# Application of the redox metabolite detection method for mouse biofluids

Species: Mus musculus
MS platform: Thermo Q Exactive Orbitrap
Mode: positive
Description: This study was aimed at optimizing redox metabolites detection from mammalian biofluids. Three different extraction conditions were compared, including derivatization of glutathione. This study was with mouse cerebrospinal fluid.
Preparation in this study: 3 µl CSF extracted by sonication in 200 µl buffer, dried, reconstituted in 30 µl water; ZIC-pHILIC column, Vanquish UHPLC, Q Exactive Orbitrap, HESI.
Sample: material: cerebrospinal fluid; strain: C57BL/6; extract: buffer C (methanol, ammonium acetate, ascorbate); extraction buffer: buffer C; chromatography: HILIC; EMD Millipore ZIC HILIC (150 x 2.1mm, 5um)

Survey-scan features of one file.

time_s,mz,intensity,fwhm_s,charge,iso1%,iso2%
1188,234.077,1.7e5,56,-,-,-
1188,212.033,1.0e5,36,-,-,-
1188,793.765,8.4e4,41,-,-,-
1191,740.785,1.0e5,41,-,-,-
1198,139.123,4.4e5,38,-,-,-
1207,136.062,1.6e6,6,-,-,-
1207,144.927,9.4e5,9,-,-,-
1207,118.086,6.1e5,6,-,-,-
1207,104.107,5.6e5,6,-,-,-
1207,144.102,1.2e5,14,-,-,-
1208,502.812,8.1e4,15,-,-,-
1208,568.783,8.0e4,14,-,-,-
1210,462.820,1.2e5,14,-,-,-
1211,250.891,4.0e5,23,-,-,-
1211,290.884,3.5e5,17,-,-,-
1211,356.855,2.1e5,17,-,-,-
1211,396.848,2.1e5,17,-,-,-
1213,146.925,1.2e5,48,-,-,-
1214,136.062,4.0e5,6,-,-,-
1214,184.920,2.0e5,38,-,-,-
1214,104.107,1.6e5,6,-,-,-
1217,144.927,1.6e6,15,1,2,1
1219,160.901,6.4e5,9,-,-,-
1219,114.091,4.5e5,8,-,-,-
1219,143.039,2.0e5,33,-,-,-
1219,306.857,1.6e5,30,-,-,-
1219,372.829,9.7e4,27,-,-,-
1223,266.865,2.3e5,35,-,-,-
1226,139.123,3.1e5,8,-,-,-
1228,143.040,2.5e5,20,-,-,-
1229,160.901,9.7e5,14,-,-,-
1229,200.894,1.6e5,33,-,-,-
1231,322.831,1.0e5,29,-,-,-
1232,78.956,8.1e4,45,-,-,-
1234,114.091,5.0e5,20,-,-,-
1234,162.899,1.5e5,30,-,-,-
1235,176.875,2.7e5,23,-,-,-
1237,144.927,1.1e6,9,-,-,-
1237,94.930,1.0e5,29,-,-,-
1238,282.839,1.5e5,27,-,-,-
1241,139.123,3.5e5,15,-,-,-
1243,128.953,5.6e5,14,-,-,-
1243,114.091,5.0e5,12,-,-,-
1253,128.953,8.4e5,11,-,-,-
